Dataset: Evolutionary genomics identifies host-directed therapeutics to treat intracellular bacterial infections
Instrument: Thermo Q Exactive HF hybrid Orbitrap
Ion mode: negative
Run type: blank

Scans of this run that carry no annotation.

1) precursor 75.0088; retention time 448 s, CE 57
above 40% of base peak: 75.0087
10-40%: 72.9931
below 10%: 54.2120, 61.3980, 69.4514

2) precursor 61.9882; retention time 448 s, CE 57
above 40% of base peak: 61.9882

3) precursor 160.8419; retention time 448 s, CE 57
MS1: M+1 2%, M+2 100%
above 40% of base peak: 160.8421
below 10%: 51.6795, 53.8776, 67.5546, 72.3666, 73.4953, 96.7677, 98.0832, 116.9284

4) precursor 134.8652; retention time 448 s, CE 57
above 40% of base peak: 134.8652
below 10%: 52.0996, 73.6410, 77.2762

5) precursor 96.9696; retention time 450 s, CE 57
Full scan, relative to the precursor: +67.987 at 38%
above 40% of base peak: 78.9590
10-40%: 96.9696

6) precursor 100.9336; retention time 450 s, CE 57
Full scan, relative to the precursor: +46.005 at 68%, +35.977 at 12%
above 40% of base peak: 99.9258
10-40%: 100.9336
below 10%: 100.9051, 100.9263, 100.9681

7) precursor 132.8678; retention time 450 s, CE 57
above 40% of base peak: 132.8678
below 10%: 84.9236, 115.9209

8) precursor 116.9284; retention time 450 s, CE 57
above 40% of base peak: 99.9258, 116.9285
below 10%: 73.0295

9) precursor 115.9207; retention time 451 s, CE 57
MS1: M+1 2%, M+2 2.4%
above 40% of base peak: 99.9259, 115.9207
below 10%: 88.0406

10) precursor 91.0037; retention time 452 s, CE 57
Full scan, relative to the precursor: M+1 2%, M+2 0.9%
above 40% of base peak: 52.1332, 62.7980

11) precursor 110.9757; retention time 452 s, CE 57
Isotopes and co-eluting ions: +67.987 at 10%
above 40% of base peak: 80.9652
10-40%: 65.0183

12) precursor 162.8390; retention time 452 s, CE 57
above 40% of base peak: 162.8391
below 10%: 96.5535, 118.9927, 119.4476, 120.2917, 149.6536

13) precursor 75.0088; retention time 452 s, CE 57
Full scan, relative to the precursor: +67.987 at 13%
above 40% of base peak: 75.0087

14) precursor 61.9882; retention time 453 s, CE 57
above 40% of base peak: 61.9882

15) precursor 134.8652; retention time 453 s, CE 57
above 40% of base peak: 134.8652
below 10%: 99.9260, 119.9769

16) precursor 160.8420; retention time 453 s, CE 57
above 40% of base peak: 160.8422
below 10%: 73.0292, 116.9287

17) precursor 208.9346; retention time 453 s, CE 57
above 40% of base peak: 65.5073, 75.7937, 79.1610, 84.7175, 89.3820, 93.5714, 107.4659, 135.2294, 154.9474

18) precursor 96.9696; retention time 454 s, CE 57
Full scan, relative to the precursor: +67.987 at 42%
above 40% of base peak: 78.9591
10-40%: 96.9697

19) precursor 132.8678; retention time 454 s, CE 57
above 40% of base peak: 132.8678
below 10%: 71.9995, 74.0742, 76.0637, 104.9115, 115.9206, 129.8347

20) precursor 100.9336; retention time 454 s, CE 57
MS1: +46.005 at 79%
above 40% of base peak: 92.9306, 100.9335

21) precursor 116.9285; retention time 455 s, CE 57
above 40% of base peak: 99.9258, 116.9284
below 10%: 73.0296

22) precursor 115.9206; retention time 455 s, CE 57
above 40% of base peak: 99.9257, 115.9207
below 10%: 64.4330, 70.3999, 105.6317

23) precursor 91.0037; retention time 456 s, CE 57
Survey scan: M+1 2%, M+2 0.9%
above 40% of base peak: 56.2558, 62.1202, 71.4964, 72.7240

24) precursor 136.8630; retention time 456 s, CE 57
above 40% of base peak: 136.8627
below 10%: 78.9590, 92.9198, 93.0347

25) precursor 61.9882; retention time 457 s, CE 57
above 40% of base peak: 61.9882

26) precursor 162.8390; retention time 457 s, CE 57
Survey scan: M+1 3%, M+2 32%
above 40% of base peak: 162.8392
below 10%: 92.9957, 131.0459

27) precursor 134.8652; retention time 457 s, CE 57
above 40% of base peak: 134.8653
below 10%: 76.7103, 77.5218, 80.3367, 105.5980

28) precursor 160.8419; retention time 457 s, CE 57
above 40% of base peak: 160.8421
10-40%: 116.9283
below 10%: 60.0470, 125.8994, 133.9970, 142.0939

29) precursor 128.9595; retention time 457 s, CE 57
above 40% of base peak: 58.2115, 106.6591, 117.1787, 118.4337

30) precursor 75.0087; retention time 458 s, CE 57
above 40% of base peak: 75.0088
below 10%: 59.4716

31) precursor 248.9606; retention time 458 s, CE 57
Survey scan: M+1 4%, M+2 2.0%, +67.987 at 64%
above 40% of base peak: 112.9855
below 10%: 61.7824, 92.9196, 112.5457, 114.6984, 115.9135, 153.2335, 154.6909

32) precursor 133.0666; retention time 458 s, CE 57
above 40% of base peak: 133.0668
10-40%: 58.9815, 113.0487, 115.0017, 115.9203

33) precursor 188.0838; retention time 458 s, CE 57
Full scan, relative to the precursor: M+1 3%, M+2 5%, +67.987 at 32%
above 40% of base peak: 63.9624, 82.0048
10-40%: 80.9986, 188.0840
below 10%: 79.9923, 99.9258, 100.9533

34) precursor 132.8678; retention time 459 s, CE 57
above 40% of base peak: 132.8678
below 10%: 66.5288, 93.2612, 115.9215

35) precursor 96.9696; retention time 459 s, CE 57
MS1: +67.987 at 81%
above 40% of base peak: 78.9590
10-40%: 96.9697

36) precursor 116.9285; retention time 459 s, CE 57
above 40% of base peak: 99.9258, 116.9285
below 10%: 73.0293, 100.9254, 111.9686

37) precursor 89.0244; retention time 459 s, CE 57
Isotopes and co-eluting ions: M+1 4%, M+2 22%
above 40% of base peak: 89.0245
below 10%: 85.0364

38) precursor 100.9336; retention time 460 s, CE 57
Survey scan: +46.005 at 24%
above 40% of base peak: 100.9337
10-40%: 72.8946

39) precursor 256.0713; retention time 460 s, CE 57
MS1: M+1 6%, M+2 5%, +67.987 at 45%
above 40% of base peak: 63.9624, 82.0048, 188.0837
10-40%: 80.9983
below 10%: 256.0717

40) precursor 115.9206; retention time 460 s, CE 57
above 40% of base peak: 99.9258, 115.9204
10-40%: 52.3506, 62.6460, 71.4755, 74.7240

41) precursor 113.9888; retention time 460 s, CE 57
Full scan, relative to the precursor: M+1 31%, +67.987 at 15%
above 40% of base peak: 73.8584, 84.6092, 87.0267, 104.2942, 108.1394

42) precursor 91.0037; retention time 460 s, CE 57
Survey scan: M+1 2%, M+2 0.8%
above 40% of base peak: 55.7849, 84.3535, 87.2503, 88.4356

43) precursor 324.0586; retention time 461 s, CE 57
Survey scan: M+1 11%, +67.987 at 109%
above 40% of base peak: 63.9624, 82.0048, 188.0834, 256.0718
10-40%: 124.9795

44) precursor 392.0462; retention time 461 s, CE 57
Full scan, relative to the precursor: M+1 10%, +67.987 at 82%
above 40% of base peak: 63.9623, 82.0048, 188.0838, 256.0711
10-40%: 80.9985, 104.9116, 112.9854, 116.9869

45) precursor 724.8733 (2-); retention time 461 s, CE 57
above 40% of base peak: 112.9856, 248.9608, 316.9477
10-40%: 180.9727, 384.9352, 452.9211
below 10%: 117.5342, 122.1828, 134.7624, 156.2207, 175.0812, 273.9259, 520.9111

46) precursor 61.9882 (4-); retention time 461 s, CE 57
above 40% of base peak: 61.9882
below 10%: 52.6920, 90.1148, 120.5870

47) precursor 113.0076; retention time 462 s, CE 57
above 40% of base peak: 68.9957
below 10%: 54.0572, 67.9345, 84.9904

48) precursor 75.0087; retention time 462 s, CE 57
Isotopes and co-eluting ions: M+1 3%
above 40% of base peak: 75.0087
10-40%: 58.3880, 64.9887

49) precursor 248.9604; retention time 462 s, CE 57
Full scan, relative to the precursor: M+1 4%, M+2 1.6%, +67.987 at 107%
above 40% of base peak: 112.9856
below 10%: 180.9726

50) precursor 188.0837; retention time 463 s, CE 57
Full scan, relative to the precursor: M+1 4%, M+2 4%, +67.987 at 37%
above 40% of base peak: 63.9624, 82.0048
10-40%: 80.9985
below 10%: 188.0837

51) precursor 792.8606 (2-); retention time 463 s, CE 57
above 40% of base peak: 112.9856, 316.9471
10-40%: 248.9608, 384.9363, 452.9230, 520.9127
below 10%: 158.8594, 180.9731, 213.1800, 588.9001, 645.6959, 724.8843, 803.1416, 1253.1661

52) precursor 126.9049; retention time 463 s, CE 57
above 40% of base peak: 126.9049
below 10%: 51.6549, 52.3519, 62.3600, 65.7456, 70.1139, 80.7967

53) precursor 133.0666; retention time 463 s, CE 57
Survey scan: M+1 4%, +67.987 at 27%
above 40% of base peak: 133.0667
10-40%: 50.9631, 115.9208

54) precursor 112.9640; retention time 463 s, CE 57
above 40% of base peak: 68.9957
below 10%: 66.4075, 75.9187, 98.2358

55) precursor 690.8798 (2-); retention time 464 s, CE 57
above 40% of base peak: 112.9855
10-40%: 180.9725, 248.9610, 316.9476, 384.9355, 452.9223
below 10%: 131.7041, 194.4462, 210.5648, 279.0936, 520.9112, 576.6868

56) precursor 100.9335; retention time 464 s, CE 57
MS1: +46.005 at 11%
above 40% of base peak: 99.9258
10-40%: 100.9335

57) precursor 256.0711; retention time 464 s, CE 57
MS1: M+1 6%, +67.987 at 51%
above 40% of base peak: 63.9624, 82.0048, 188.0838
10-40%: 80.9984
below 10%: 68.9050, 115.9788, 140.8783, 223.2672, 256.0707

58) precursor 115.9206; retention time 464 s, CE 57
above 40% of base peak: 99.9259, 115.9208
10-40%: 73.3937, 95.6013

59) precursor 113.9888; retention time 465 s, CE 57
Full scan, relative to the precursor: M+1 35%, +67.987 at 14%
above 40% of base peak: 56.9822, 61.8727, 69.9800, 71.2329, 79.7307

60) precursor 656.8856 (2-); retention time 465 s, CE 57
above 40% of base peak: 112.9855, 248.9605, 316.9478
10-40%: 180.9729, 384.9352
below 10%: 452.9233
